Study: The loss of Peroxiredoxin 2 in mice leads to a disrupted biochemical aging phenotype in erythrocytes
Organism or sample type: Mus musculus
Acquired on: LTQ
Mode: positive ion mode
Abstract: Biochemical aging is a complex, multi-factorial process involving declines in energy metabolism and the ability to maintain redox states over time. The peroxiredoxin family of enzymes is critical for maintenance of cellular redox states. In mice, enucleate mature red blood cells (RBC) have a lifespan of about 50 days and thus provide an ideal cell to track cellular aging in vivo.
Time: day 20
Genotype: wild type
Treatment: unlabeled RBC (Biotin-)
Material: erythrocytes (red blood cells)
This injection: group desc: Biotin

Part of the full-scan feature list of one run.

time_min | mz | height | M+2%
3.40 | 174.1 | 4.2e4 | -
3.40 | 411.9 | 3.9e4 | -
3.41 | 810.9 | 3.1e4 | -
3.41 | 211.0 | 3.0e4 | -
3.42 | 256.2 | 1.9e4 | -
3.42 | 407.6 | 1.5e4 | -
3.42 | 292.2 | 1.3e4 | -
3.42 | 341.3 | 1.1e4 | -
3.42 | 192.1 | 3.9e4 | -
3.43 | 608.3 | 3.8e4 | 13
3.44 | 378.0 | 4.1e4 | -
3.44 | 146.2 | 2.7e4 | -
3.44 | 379.0 | 2.0e4 | -
3.44 | 622.3 | 1.9e4 | 20
3.44 | 384.3 | 1.6e4 | -
3.44 | 320.3 | 1.4e4 | -
3.44 | 269.1 | 1.3e4 | -
3.44 | 175.0 | 4.2e4 | -
3.44 | 383.3 | 2.1e4 | -
3.44 | 257.2 | 1.5e4 | -
3.45 | 336.5 | 1.2e4 | -
3.46 | 409.1 | 1.9e4 | -
3.47 | 176.1 | 4.3e4 | -
3.47 | 100.2 | 3.1e4 | -
3.47 | 206.1 | 3.0e4 | -
3.47 | 191.1 | 2.5e4 | -
3.47 | 162.1 | 2.2e4 | -
3.47 | 252.1 | 1.2e4 | -
3.47 | 385.3 | 1.2e4 | -
3.47 | 258.1 | 1.1e4 | -
3.47 | 128.2 | 1.8e4 | -
3.49 | 285.1 | 1.3e4 | -
3.49 | 120.1 | 1.1e4 | -
3.49 | 177.0 | 2.8e4 | -
3.50 | 464.1 | 3.5e4 | -
3.51 | 335.2 | 3.3e4 | -
3.51 | 652.3 | 2.6e4 | -
3.51 | 158.2 | 2.3e4 | -
3.51 | 126.2 | 1.3e4 | -
3.52 | 163.1 | 3.3e4 | -
3.52 | 141.2 | 2.3e4 | -
3.52 | 666.4 | 1.4e4 | -
3.52 | 369.2 | 1.2e4 | -
3.52 | 164.0 | 4.8e4 | -
3.52 | 178.1 | 3.3e4 | -
3.52 | 342.2 | 2.4e4 | -
3.54 | 296.1 | 2.0e4 | -
3.54 | 276.8 | 1.4e4 | -
3.54 | 290.1 | 1.2e4 | -
3.54 | 308.1 | 1.2e4 | -
3.54 | 536.2 | 1.1e4 | -
3.54 | 608.1 | 2.1e4 | -
3.54 | 606.8 | 2.0e4 | -
3.54 | 612.5 | 1.8e4 | -
3.54 | 610.2 | 1.7e4 | -
3.54 | 310.2 | 1.5e4 | -
3.54 | 389.3 | 1.4e4 | -
3.54 | 603.9 | 1.4e4 | -
3.54 | 330.9 | 1.3e4 | -
3.54 | 333.9 | 1.1e4 | -
3.55 | 580.0 | 6.5e4 | -
3.55 | 241.0 | 5.4e4 | -
3.55 | 418.3 | 5.4e4 | -
3.55 | 581.1 | 5.3e4 | -
3.55 | 597.9 | 4.3e4 | -
3.55 | 384.9 | 4.2e4 | -
3.55 | 419.2 | 4.0e4 | -
3.55 | 220.1 | 3.4e4 | -
3.55 | 454.7 | 1.9e4 | -
3.55 | 616.1 | 1.8e4 | -
3.55 | 282.0 | 1.8e4 | -
3.55 | 400.3 | 1.6e4 | -
3.55 | 307.1 | 1.6e4 | -
3.55 | 469.8 | 1.5e4 | -
3.55 | 605.8 | 1.5e4 | -
3.55 | 458.8 | 1.1e4 | -
3.56 | 448.0 | 5.9e4 | -
3.56 | 415.2 | 5.6e4 | -
3.56 | 597.8 | 5.2e4 | -
3.56 | 316.1 | 4.9e4 | -
3.56 | 358.4 | 3.0e4 | -
3.56 | 428.2 | 2.3e4 | -
3.56 | 602.8 | 2.1e4 | -
3.56 | 564.2 | 1.9e4 | -
3.56 | 468.6 | 1.3e4 | -
3.56 | 367.4 | 1.2e4 | -
3.56 | 319.9 | 1.2e4 | -
3.57 | 593.9 | 8.6e4 | -
3.57 | 423.2 | 8.4e4 | -
3.57 | 382.1 | 8.1e4 | -
3.57 | 596.1 | 6.6e4 | -
3.57 | 314.2 | 5.4e4 | -
3.57 | 426.2 | 4.9e4 | -
3.57 | 413.0 | 4.1e4 | -
3.57 | 330.6 | 3.5e4 | -
3.57 | 416.2 | 3.1e4 | -
3.57 | 414.2 | 2.6e4 | -
3.57 | 591.9 | 2.2e4 | -
3.57 | 443.8 | 2.1e4 | -
3.57 | 399.3 | 2.0e4 | -
